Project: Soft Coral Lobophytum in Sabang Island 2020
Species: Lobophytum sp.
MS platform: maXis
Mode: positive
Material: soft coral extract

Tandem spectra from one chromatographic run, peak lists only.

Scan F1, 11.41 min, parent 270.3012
strong (>30%): 270.3011
medium (5-30%): 186.2007 226.2354 102.0970
weak (<5%): 204.0410 142.1333 184.1837 254.2317 268.1555 97.0709 268.2467 187.2008 213.0755 173.0589 134.9768 227.2353 198.1974 69.0318

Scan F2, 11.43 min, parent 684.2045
strong (>30%): 359.0197 355.0609 429.0836 239.0791 225.0246 341.0083 360.0195
medium (5-30%): 299.0506 361.0190 221.0674 430.0852 149.0200 284.9972 356.0613 167.0317 431.0815 147.0397 73.0099

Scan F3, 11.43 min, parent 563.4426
strong (>30%): 563.4432 560.5172
medium (5-30%): 561.5212 307.1917 561.3819
weak (<5%): 310.3000 105.0393 309.2082 267.2527 560.4097 277.1296 561.2936 119.0575 181.0617 279.1071 195.0783 226.9361 561.2651

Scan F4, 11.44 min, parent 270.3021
strong (>30%): 270.3012
medium (5-30%): 186.2011 226.2345
weak (<5%): 204.0423 254.2350 187.2045 102.0979 268.2468 114.0979

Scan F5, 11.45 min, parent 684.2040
strong (>30%): 359.0195 429.0826 355.0619 341.0080 239.0786 225.0262 360.0193
medium (5-30%): 221.0668 430.0840 299.0490 356.0603 149.0199 167.0322 431.0819 361.0174 284.9966 342.0087 357.0606

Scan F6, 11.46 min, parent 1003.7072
strong (>30%): 747.4629 748.4641 1003.7052
medium (5-30%): 749.4691 339.1840 431.2493
weak (<5%): 432.2553 750.4721 340.1862

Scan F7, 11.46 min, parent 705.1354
strong (>30%): 705.1340 551.3300
medium (5-30%): 607.3965 663.4557 336.3155 495.2661 702.5331 703.5047 608.3897 703.4356 400.3170 703.5457 335.1757 496.2654 552.3415 336.1818 645.5505 701.6230

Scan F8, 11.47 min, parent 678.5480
strong (>30%): 678.5469 422.3013
medium (5-30%): 614.5484 358.3005 615.5516 423.3025
weak (<5%): 359.3037 360.3135 424.3024 331.2530 616.5530 676.5292 136.0476 675.5884 150.0656 332.2580 290.2373 359.0281

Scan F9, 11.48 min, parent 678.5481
strong (>30%): 678.5472 422.3001
medium (5-30%): 614.5477 358.2987 615.5501 423.3029
weak (<5%): 359.3024 424.3013 616.5552 360.3136 136.0475 220.1496 178.1011 331.2498 676.5457 150.0662 425.3013 675.5313

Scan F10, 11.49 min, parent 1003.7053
strong (>30%): 747.4610 748.4655
medium (5-30%): 1003.7053 749.4669 431.2491 339.1835
weak (<5%): 750.4733 432.2539 340.1863

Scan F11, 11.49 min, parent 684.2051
strong (>30%): 681.5513 359.0177 680.5513 429.0814 355.0590 682.5520 616.5556 424.3004 239.0795 341.0097
medium (5-30%): 293.1235 615.5505 225.0254 221.0679 284.9956 360.0214 361.0124 430.0825

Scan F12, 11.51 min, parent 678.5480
strong (>30%): 678.5479 422.3005
medium (5-30%): 614.5482 358.3000 615.5511 423.3035
weak (<5%): 359.3052 424.3025 616.5573 360.3139 136.0466 220.1518 150.0648 663.5248 376.3119 276.2172 206.1334 407.2726

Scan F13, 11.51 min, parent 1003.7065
strong (>30%): 747.4627 748.4651
medium (5-30%): 1003.7065 749.4677 431.2474 339.1818
weak (<5%): 750.4742 340.1862 432.2561 751.4822

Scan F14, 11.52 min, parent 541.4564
strong (>30%): 541.4549
medium (5-30%): 123.0118 539.2712 200.9318 283.2649 181.0622 279.1066 193.0628 226.9363 293.1204 237.0945 307.1393 311.2812 223.0759 163.0473 499.2739 295.1278 282.2632

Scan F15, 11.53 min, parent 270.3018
strong (>30%): 270.3013
medium (5-30%): 186.2012 226.2367 102.0981 187.2055
weak (<5%): 204.0366 268.2485 227.2429 124.0560 184.1865 83.0530 100.0782 157.1139

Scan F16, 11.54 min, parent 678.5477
strong (>30%): 678.5472 422.3006 614.5483
medium (5-30%): 358.2997 615.5518 423.3028
weak (<5%): 359.3020 424.3000 360.3129 616.5515 220.1503 136.0474 206.1314 150.0642 376.3159 178.0997 663.5252 425.3013

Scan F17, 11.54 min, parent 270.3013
strong (>30%): 270.3019 186.2021
medium (5-30%): 204.0425 226.2372
weak (<5%): 102.0973 184.1842 268.2480 227.2391 146.9753 134.9772 232.1156 187.2075 229.1345 230.1263

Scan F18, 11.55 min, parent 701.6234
strong (>30%): 336.3163 400.3175 108.0172
medium (5-30%): 337.3194 401.3201 382.3030 699.5327
weak (<5%): 698.5801 223.0772 437.1875 640.5625 634.5714 226.9391 267.1046 211.0756 251.1166 367.1606 402.3171

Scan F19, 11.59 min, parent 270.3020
strong (>30%): 270.3016 186.2015
medium (5-30%): 226.2361 204.0415 187.2062
weak (<5%): 184.1850 102.0974 189.0904 230.1242 254.2348 148.0717

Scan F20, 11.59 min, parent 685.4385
strong (>30%): 685.4374
medium (5-30%): 614.5457 615.5526 293.1205 683.6284 321.1560
weak (<5%): 682.5441 683.5306 683.5819 209.0632 279.1048 683.3711 211.0751 226.9316 319.1762 239.0797 325.1548 411.2186

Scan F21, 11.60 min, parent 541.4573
strong (>30%): 541.4570
medium (5-30%): 282.2692 237.0915 256.2560 539.2794 235.1122 123.0127
weak (<5%): 209.0599 200.9319 181.0607 158.9390 539.3261 269.0596 283.2681 311.2773 284.2822 425.2135 221.0993

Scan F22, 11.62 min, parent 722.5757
strong (>30%): 722.5749 438.2960
medium (5-30%): 658.5752 685.4352 374.2967 659.5820 439.2982
weak (<5%): 719.5627 686.4413 375.2986 660.5876 376.3102 720.5522 440.2929 166.0612 123.0134 583.4728 158.9417

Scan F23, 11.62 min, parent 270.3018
strong (>30%): 270.3013
medium (5-30%): 186.2001 226.2377 187.2035
weak (<5%): 204.0407 134.9753 102.0969 184.1862 254.2309 97.0729

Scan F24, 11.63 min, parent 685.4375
strong (>30%): 685.4377
medium (5-30%): 614.5462 615.5510 293.1238 683.6262
weak (<5%): 321.1541 193.0666 209.0601 616.5638 322.2947 385.1778 683.3622 123.0143 197.0603 429.0856 226.9330 255.1062 399.1944

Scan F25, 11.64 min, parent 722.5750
strong (>30%): 722.5739 438.2965
medium (5-30%): 658.5749 659.5788 374.2961 439.2987 685.4370
weak (<5%): 375.2999 660.5874 720.5549 719.5349 440.3018 307.2452 686.4410 376.3037 587.5342 152.0441 642.5872

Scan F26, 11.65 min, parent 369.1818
strong (>30%): 237.0939 223.0784 181.0626 251.1083 183.0439 123.0167 179.0834 367.1998 279.1448 235.1156 295.1444 177.0641 179.0453 311.1334 309.1518 221.0951 293.1234 205.0766

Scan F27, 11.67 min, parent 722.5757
strong (>30%): 722.5755
medium (5-30%): 438.2963 658.5756 374.2957 659.5786 439.2997 685.4377
weak (<5%): 375.2968 152.0425 719.5497 660.5845 720.5470 440.3010 307.2485 376.3075 686.4406 590.5487 423.2715

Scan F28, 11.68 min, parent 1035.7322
strong (>30%): 779.4908 780.4940 1035.7294
medium (5-30%): 781.5005 703.4932 1033.7229 353.2009 704.5009 449.2612 705.5078
weak (<5%): 354.2030 782.5026 447.2417 777.4789 706.5204 311.1364 450.2613 555.4336

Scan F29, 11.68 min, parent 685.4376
strong (>30%): 685.4349
medium (5-30%): 293.1230 614.5521 181.0632
weak (<5%): 615.5525 683.6243 195.0781 683.5786 683.3713 682.5758 279.1052 163.0471 158.9399 223.0768 179.0816 437.1855 537.4730 683.5124

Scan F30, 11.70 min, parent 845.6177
strong (>30%): 845.6144
medium (5-30%): 842.6534 279.0705 843.6557 297.0863 785.5912
weak (<5%): 786.5905 733.4926 787.6051 673.4681 674.4801 123.0130 235.0777 734.4893 843.5242 217.0687 251.0774 362.9163

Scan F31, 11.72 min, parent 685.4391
strong (>30%): 685.4366
medium (5-30%): 293.1254 683.5838 683.3689 683.6311
weak (<5%): 255.1071 158.9441 622.3965 395.1929 411.1938 682.5726 614.5408 277.1322 309.1577 209.0605 430.2764 181.0641 337.1611

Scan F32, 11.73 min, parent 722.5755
strong (>30%): 722.5745 438.2957
medium (5-30%): 658.5752 374.2952 659.5769 439.3005 685.4385
weak (<5%): 375.3026 440.2935 660.5896 376.3109 307.2496 501.4632 686.4459 152.0432 719.5393 642.5755 587.5455

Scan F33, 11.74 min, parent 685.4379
strong (>30%): 685.4376
medium (5-30%): 293.1232
weak (<5%): 226.9346 683.5708 123.0118 209.0597 317.1594 683.4579 295.1371 325.1508 683.3774 683.3280 279.1131 163.0496 615.5682 181.0607 369.1780 267.1071

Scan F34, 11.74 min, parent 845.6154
strong (>30%): 845.6152
medium (5-30%): 279.0738 297.0843 842.6488 843.6467 785.5947
weak (<5%): 733.4876 235.0810 226.9335 280.0771 786.6042 298.0845 217.0659 787.6128 673.4769 207.0810 529.4362 205.0666

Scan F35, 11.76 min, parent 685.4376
strong (>30%): 685.4386
medium (5-30%): 293.1267 683.6041
weak (<5%): 172.9975 209.0612 181.0630 437.1790 255.1020 343.2094 158.9443 279.1070 323.1348 167.0445 682.5753 683.3212 351.1678 235.1162 641.5803

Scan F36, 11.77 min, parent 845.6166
strong (>30%): 845.6157
medium (5-30%): 279.0728 297.0852 785.5988 842.6599
weak (<5%): 733.4922 843.6594 673.4659 786.6078 843.6168 734.4939 280.0722 409.2107 843.4841 226.9347 293.1300 177.0658 298.0921

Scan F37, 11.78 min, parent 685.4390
strong (>30%): 685.4365
medium (5-30%): 293.1225
weak (<5%): 683.6166 197.0588 617.5101 682.5588 294.1300 618.5190 277.1293 237.0958 253.0899 317.1668 369.1768 209.0615 279.1111 305.1145 226.9320 323.1429

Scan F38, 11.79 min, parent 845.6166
strong (>30%): 845.6169
medium (5-30%): 279.0720 297.0844 786.5891 785.5883 842.6486 843.6481
weak (<5%): 733.4915 298.0885 280.0763 217.0646 843.5033 261.0614 673.4756 233.0642 226.9380 709.5593 236.0857

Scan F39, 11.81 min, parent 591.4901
strong (>30%): 591.4926 335.2465 588.5507
medium (5-30%): 307.1945 336.2472 589.5450 363.2770
weak (<5%): 589.3950 181.0619 589.4303 319.1012 123.0129 137.0304 588.4691 158.9408 589.4875 308.1970 195.0788

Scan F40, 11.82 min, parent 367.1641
strong (>30%): 237.0910 365.1463 365.1856 123.0138 367.1634 307.1365 183.0407 193.0622 309.1547 277.1275 277.1551 223.0780 179.0478 265.0856 305.1573 295.1418 209.0583 181.0588

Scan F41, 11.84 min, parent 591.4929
strong (>30%): 591.4940 335.2467
medium (5-30%): 588.5490 336.2479 589.5593 589.3973 307.1903 223.0760
weak (<5%): 90.9439 197.0555 193.0623 337.2489 237.0934 112.0843 181.0621 279.1091 249.0965 387.1788

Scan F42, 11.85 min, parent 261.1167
strong (>30%): 261.1173
medium (5-30%): 259.1003 149.0341 132.9646 259.1567

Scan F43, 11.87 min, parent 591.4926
strong (>30%): 591.4941 588.5526 335.2465
medium (5-30%): 589.5543 589.4490 336.2472 589.3425 589.4213 267.1129 209.0580 223.0776
weak (<5%): 387.1836 307.1982 455.2148 195.0777 184.9586 255.1062 181.0636

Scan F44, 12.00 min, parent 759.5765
strong (>30%): 759.5767
medium (5-30%): 647.4511 648.4551
weak (<5%): 535.3209 757.5787 649.4581 757.5086 517.3140 437.1936 226.9363 193.0614 381.1772 421.2254 756.5317 757.6519 536.3242 757.3802 756.6488

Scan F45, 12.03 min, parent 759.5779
strong (>30%): 759.5773
medium (5-30%): 647.4489 535.3237
weak (<5%): 648.4526 756.5712 757.5841 101.0403 423.1946 536.3204 649.4724 226.9308 90.9441 517.3066 216.9063 405.1856 200.9308 365.1814 406.1908

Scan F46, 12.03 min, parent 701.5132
strong (>30%): 701.5136 293.1238
medium (5-30%): 294.1288 226.9348 321.1573
weak (<5%): 699.5335 336.3172 295.1352 181.0639 430.9106 123.0142 267.1031 699.4807 699.6335 698.5835 400.3220 699.3914 158.9392

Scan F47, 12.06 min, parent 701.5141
strong (>30%): 293.1240 701.5126
medium (5-30%): 294.1269 226.9349
weak (<5%): 321.1567 295.1308 699.5400 158.9409 699.6490

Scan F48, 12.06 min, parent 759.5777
strong (>30%): 759.5769
medium (5-30%): 647.4484
weak (<5%): 226.9332 648.4462 535.3210 757.5859 197.0590 649.4576 399.1948 757.3823 757.4284 423.1878 757.6859 428.3762 123.0131 337.1286 223.0770 701.5411

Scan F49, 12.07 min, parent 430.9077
strong (>30%): 158.9401 226.9344 90.9435
medium (5-30%): 429.2731 429.1674 311.2810 204.0385 162.9739 207.0813 181.0616 297.0888 428.2964 165.0684 167.0519 311.1701
weak (<5%): 184.9589 428.3471 345.1497

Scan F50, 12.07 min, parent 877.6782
strong (>30%): 877.6766 811.4632
medium (5-30%): 812.4691
weak (<5%): 813.4543 874.6135 310.2702 309.2721 226.9329 873.6038 555.2136 874.6993 875.6442 237.0918 367.1656 814.4248 249.0921 321.1283 583.2414

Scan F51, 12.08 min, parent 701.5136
strong (>30%): 293.1236 701.5126
medium (5-30%): 294.1261
weak (<5%): 226.9342 158.9416 295.1293 359.2861

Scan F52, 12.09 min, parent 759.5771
strong (>30%): 759.5782
medium (5-30%): 647.4503
weak (<5%): 648.4562 226.9331 535.3225 101.0391 757.5903 216.9067 649.4616 158.9394 757.4919 757.3941 405.1783 146.9758 424.1989 628.5673 437.1781 536.3275

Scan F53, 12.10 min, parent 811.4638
strong (>30%): 811.4653
medium (5-30%): 583.2500 555.2206
weak (<5%): 584.2585 808.6360 807.6387 556.2244 809.6265 226.9343 270.9692 809.4421 301.1965 397.1725 329.0175 718.4478 743.6245 273.1668 557.2075

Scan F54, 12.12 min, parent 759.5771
strong (>30%): 759.5772
medium (5-30%): 647.4517
weak (<5%): 535.3246 226.9342 648.4617 158.9389 649.4653 757.5838 101.0415 405.1768 204.0381 757.3926 650.4645 195.0793 320.9349 428.3706 756.5638 200.9315

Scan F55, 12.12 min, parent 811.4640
strong (>30%): 811.4644
medium (5-30%): 583.2506 555.2175
weak (<5%): 584.2518 556.2257 808.6362 807.6245 585.2473 270.9722 809.4445 809.6364 226.9345 743.6069 557.2197 437.2032 329.0142 369.2097 341.0075

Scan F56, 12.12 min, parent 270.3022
strong (>30%): 270.3018 186.2012
medium (5-30%): 226.2359
weak (<5%): 268.2544 204.0401 102.0975 187.2020 227.2373 230.1207 181.0591 100.0800 184.1834 97.0331 142.1334 134.9752 189.0918 86.0617 145.0252

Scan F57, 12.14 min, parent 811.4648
strong (>30%): 811.4642
medium (5-30%): 583.2516 555.2199
weak (<5%): 584.2534 556.2214 809.4533 585.2531 329.0171 557.2303 273.1668 589.4771 807.6421 808.6327 216.9038 184.0491 301.1984 270.9703 200.9362

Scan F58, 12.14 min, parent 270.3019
strong (>30%): 270.3011
medium (5-30%): 186.2014 226.2352
weak (<5%): 268.2509 187.2036 184.1846 100.0793 97.0340 230.1310 204.0370 102.0961 227.2362 119.0562 125.9972 156.1462 231.1071 100.0448

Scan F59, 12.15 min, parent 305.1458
strong (>30%): 305.1449
medium (5-30%): 303.1281 91.0196 212.2197
weak (<5%): 303.2996 169.9603

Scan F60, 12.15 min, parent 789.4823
strong (>30%): 563.4636 564.4662
medium (5-30%): 789.4828 325.2228 565.4704 353.2546 551.2477
weak (<5%): 579.2836 226.9346 552.2483 313.2635 230.9733 605.4683 561.4486 580.2801 248.9816 562.4509 184.0538
